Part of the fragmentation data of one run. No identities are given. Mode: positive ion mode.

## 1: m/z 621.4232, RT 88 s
64.9867;3 74.0971;100 147.1863;12 183.1624;55 185.1587;17 207.9405;3.

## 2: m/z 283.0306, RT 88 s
63.0592;4 89.0603;5 215.0056;4 266.9992;12 268.9779;100 283.0300;4.

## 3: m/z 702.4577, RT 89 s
59.0728;4 74.0970;94 114.9841;4 147.1857;13 183.1623;100 183.8263;5 185.1601;20 223.7757;9 294.2246;6 351.1597;5.

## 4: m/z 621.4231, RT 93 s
74.0970;100 136.9090;4 147.1859;8 183.1625;58 185.1598;13 315.8376;3 390.2672;3.

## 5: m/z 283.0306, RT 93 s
89.0603;12 118.0957;4 221.9906;7 250.9127;4 266.9998;15 268.9782;100.

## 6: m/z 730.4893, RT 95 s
74.0971;100 147.1860;11 183.1624;76 185.1594;14 246.9385;5 303.3245;8.

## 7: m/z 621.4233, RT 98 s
54.9572;3 55.0664;3 74.0971;100 76.9698;4 96.9316;3 147.1856;11 183.1625;55 185.1591;13.

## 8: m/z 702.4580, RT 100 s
54.9479;4 74.0971;100 147.1859;11 183.1625;86 185.1598;13 221.1718;10 267.0263;5 292.2260;6 303.3214;4 623.6540;5.

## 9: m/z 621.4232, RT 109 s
74.0971;100 147.1856;8 148.9264;4 183.1624;64 185.1595;11 217.9474;21 356.6933;5 395.8838;5 442.7927;5.

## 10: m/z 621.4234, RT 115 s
57.0708;3 66.9673;3 74.0970;100 83.9184;3 147.1853;10 183.1624;55 185.1596;19.

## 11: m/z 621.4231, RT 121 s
74.0970;100 147.1853;9 183.1622;47 185.1598;11.

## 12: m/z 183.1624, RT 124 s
56.9429;3 57.0707;9 72.9378;6 74.0971;100 90.9481;2 97.9693;3 113.9640;23 131.9744;11 140.9825;2 141.9589;4 155.9746;5 159.9457;2 159.9686;6 177.9562;2.

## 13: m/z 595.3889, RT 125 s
73.0475;41 74.0970;100 91.0579;64 147.1854;10 167.0556;16 183.1621;26 185.1593;19 239.0945;9 241.0927;8 285.0090;22 287.0079;21 299.0614;17 355.0715;14 357.0664;13.

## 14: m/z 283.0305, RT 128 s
89.0602;45 133.0858;11 237.1284;6 254.0755;6 266.9990;18 268.9778;100.

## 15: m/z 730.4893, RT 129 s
74.0971;100 129.0402;5 147.1857;20 183.1623;86 185.1592;15 221.1732;12 292.2275;7 401.2949;5 519.0144;5.

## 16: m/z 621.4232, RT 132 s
74.0971;100 147.1862;9 156.9704;4 183.1626;64 185.1600;14.

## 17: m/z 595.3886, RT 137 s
73.0475;46 74.0971;100 91.0580;68 167.0553;17 183.1625;36 185.1593;25 222.2246;10 239.0944;9 285.0095;21 287.0072;24 299.0631;17 355.0674;10 356.0688;10 357.0660;18.

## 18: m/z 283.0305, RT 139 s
56.9991;5 89.0602;45 164.9207;6 223.8167;11 266.9998;13 268.9777;100.

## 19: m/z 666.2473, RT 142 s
57.0707;14 74.0971;100 190.0444;5 303.3299;7 469.4735;5.

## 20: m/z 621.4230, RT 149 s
74.0971;100 90.9457;3 91.0938;3 102.0822;4 103.8662;4 147.1861;11 183.1624;52 185.1593;14 314.7527;4 369.1237;4.

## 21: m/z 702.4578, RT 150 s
74.0971;83 147.1858;14 183.1624;100 185.1595;17 292.2265;7 332.2956;5 354.7071;5 424.2296;6.

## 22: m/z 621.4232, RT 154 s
72.9501;3 74.0971;100 101.9744;3 147.1860;14 181.0189;3 183.1627;67 185.1599;13 569.4022;4 618.3997;4.

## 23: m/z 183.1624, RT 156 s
56.9430;2 57.0707;7 72.9378;8 74.0971;100 90.9485;3 97.9691;3 113.9640;28 131.9744;12 141.9587;3 155.9752;3 159.9454;3 159.9691;7.

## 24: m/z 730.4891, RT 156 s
71.8880;5 74.0970;100 90.0210;4 92.9527;4 113.1440;4 147.1854;11 183.1625;93 185.1594;17 272.7820;5 303.3071;6 303.3428;8.

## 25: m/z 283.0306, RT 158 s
89.0602;27 222.2181;15 266.9997;17 268.9781;100.

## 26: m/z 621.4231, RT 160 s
69.0931;4 74.0971;100 147.1863;11 183.1625;54 185.1596;15.

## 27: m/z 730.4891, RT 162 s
74.0971;100 84.0064;5 147.1855;11 174.0260;5 183.1626;95 185.1586;13 303.3151;8 303.3482;6.

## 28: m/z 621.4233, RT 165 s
74.0970;100 85.9883;3 147.1855;9 183.1625;64 185.1589;16 218.1610;14 303.3319;4.

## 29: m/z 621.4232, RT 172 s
74.0971;100 147.1859;13 183.1623;66 185.1599;15 576.9457;4.

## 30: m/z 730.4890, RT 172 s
71.9728;3 74.0970;100 147.1733;4 147.1864;11 183.1625;61 185.1598;12 218.1006;15 303.3215;6 401.2969;4.

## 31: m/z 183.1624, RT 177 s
56.9429;2 57.0707;7 72.9377;6 74.0971;100 90.9483;4 97.9693;2 113.9641;24 131.9743;10 141.9590;4 155.9752;4 159.9456;3 159.9693;6.

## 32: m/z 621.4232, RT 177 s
74.0971;100 147.1857;9 183.1625;60 185.1592;11 276.1008;3 346.1313;3.

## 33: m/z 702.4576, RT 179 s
67.0878;6 74.0971;100 83.9214;5 102.9435;6 144.0636;6 147.1859;20 158.0427;6 165.8865;5 183.1621;90 185.1602;16 295.1582;5 612.9020;6.

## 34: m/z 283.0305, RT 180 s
54.0766;9 54.9931;9 89.0604;17 114.1413;9 228.1960;8 266.9988;18 268.9776;100.

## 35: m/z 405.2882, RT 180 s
74.0971;100 147.1849;5 171.0144;4 182.8181;4 185.1587;9 217.0541;11 217.0795;16 303.3351;7.

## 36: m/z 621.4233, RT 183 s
74.0971;100 147.1863;16 166.1704;4 183.1625;61 185.1595;12 549.4323;3.

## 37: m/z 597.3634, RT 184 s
57.0705;4 71.0363;5 74.0971;100 91.0579;5 185.1597;9 216.7962;8 216.8215;23 303.3339;5 371.2270;9 444.3171;14.

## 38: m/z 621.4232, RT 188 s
74.0971;100 147.1856;10 183.1624;53 185.1597;12 406.7862;3 562.8478;3 588.9228;4.

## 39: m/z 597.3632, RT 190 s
73.0476;4 74.0971;100 91.0572;5 104.9115;3 133.0858;4 185.1591;4 216.8178;28 281.1411;4 303.3387;8 371.2259;8 444.3163;12.

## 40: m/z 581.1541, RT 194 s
62.0769;5 146.0687;9 190.0338;5 219.1210;20 250.7333;5 301.0729;100 302.0755;37 303.0698;97 348.6740;5.

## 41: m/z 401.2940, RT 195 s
74.0971;100 147.1859;6 183.1621;11 222.8241;3 303.3139;3 340.8060;3.

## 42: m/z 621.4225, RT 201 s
56.0623;3 74.0970;100 147.1858;9 183.1621;58 185.1590;13.

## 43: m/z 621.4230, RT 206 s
74.0970;100 89.0440;5 114.8477;4 147.1858;10 183.1625;56 185.1597;14 223.8728;7 343.2874;6 366.2975;4 375.4314;4 460.9688;6 593.1069;4.

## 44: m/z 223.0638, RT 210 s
55.9391;16 91.0578;36 176.9803;19 207.0327;24 217.9847;100 223.0642;43.

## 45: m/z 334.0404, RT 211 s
58.9957;18 83.0408;5 242.8622;5 252.1748;5 293.0138;100 303.3132;6 303.3448;5 329.0245;10.

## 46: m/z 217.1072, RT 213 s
55.0549;8 83.0497;22 85.0655;6 89.0604;17 101.0601;18 111.0444;62 127.0759;8 129.0550;20 155.0703;100 173.0810;61 193.9480;17 194.9433;12 199.0981;7 217.1062;73.

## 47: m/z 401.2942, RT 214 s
57.0702;2 57.9186;2 74.0971;100 147.1857;5 156.0115;2 183.1627;16 269.9493;2 303.3204;6.

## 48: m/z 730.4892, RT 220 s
74.0971;100 147.1856;13 183.1624;89 185.1586;18 230.7563;4 303.3206;9 391.9236;4.

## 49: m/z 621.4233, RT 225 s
74.0971;100 147.1860;9 183.1625;49 185.1600;13 186.8288;3 219.8073;6 219.8300;7 225.8557;4 599.3259;3.

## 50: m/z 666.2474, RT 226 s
50.9592;6 56.0294;5 57.0707;9 74.0971;100 152.1486;6 201.2171;6 303.3263;13.

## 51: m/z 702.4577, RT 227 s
57.9197;6 74.0971;100 94.0696;6 147.1857;16 183.1623;79 185.1594;11 271.8424;6 274.8496;5 294.2242;6 412.4649;6 545.1959;7 633.3919;8 641.6024;6.

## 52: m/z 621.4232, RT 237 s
74.0971;100 78.0400;3 97.9497;3 104.9774;3 147.1857;8 183.1625;48 185.1597;13 313.3822;3 399.6737;3 541.2669;4.

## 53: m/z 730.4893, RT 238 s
74.0970;100 80.0718;4 91.9603;4 147.1860;17 183.1625;90 185.1596;12 256.0986;4 289.0178;4 292.2291;8 495.1802;5.

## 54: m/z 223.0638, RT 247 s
164.9200;43 176.9809;39 185.0821;34 186.0898;100 205.1570;33 207.0351;34.

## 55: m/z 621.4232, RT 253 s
74.0971;100 116.8707;5 147.1853;12 183.1625;43 185.1595;10 235.0066;5 243.8040;6.

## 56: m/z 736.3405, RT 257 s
74.0973;17 112.9488;5 116.1187;5 172.0665;6 183.1618;6 185.1594;8 303.3090;10 303.3452;8 515.8315;6 525.2889;17 583.2942;100.

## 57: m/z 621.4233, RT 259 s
56.9209;3 74.0971;100 124.8995;3 147.1852;8 183.1624;48 185.1585;14 303.3274;8 461.4574;3.

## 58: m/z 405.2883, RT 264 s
74.0971;100 151.1378;5 185.1596;10 303.3394;7.

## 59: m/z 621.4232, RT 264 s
74.0971;100 139.8928;3 144.0322;3 147.1856;11 168.8278;3 183.1624;49 185.1598;10 235.7668;3 303.3131;6 303.3467;5 468.4933;3.

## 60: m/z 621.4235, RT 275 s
74.0971;100 147.1855;13 183.1623;55 185.1583;14 303.3203;7 548.7455;3.

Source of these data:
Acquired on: Q Exactive HF
Preparation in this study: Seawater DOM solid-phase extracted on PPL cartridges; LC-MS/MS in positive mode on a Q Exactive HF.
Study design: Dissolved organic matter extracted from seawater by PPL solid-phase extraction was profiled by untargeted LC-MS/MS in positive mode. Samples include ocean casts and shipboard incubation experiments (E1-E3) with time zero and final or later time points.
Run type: pooled QC
Method: LC-MS/MS positive mode, Q Exactive HF
Data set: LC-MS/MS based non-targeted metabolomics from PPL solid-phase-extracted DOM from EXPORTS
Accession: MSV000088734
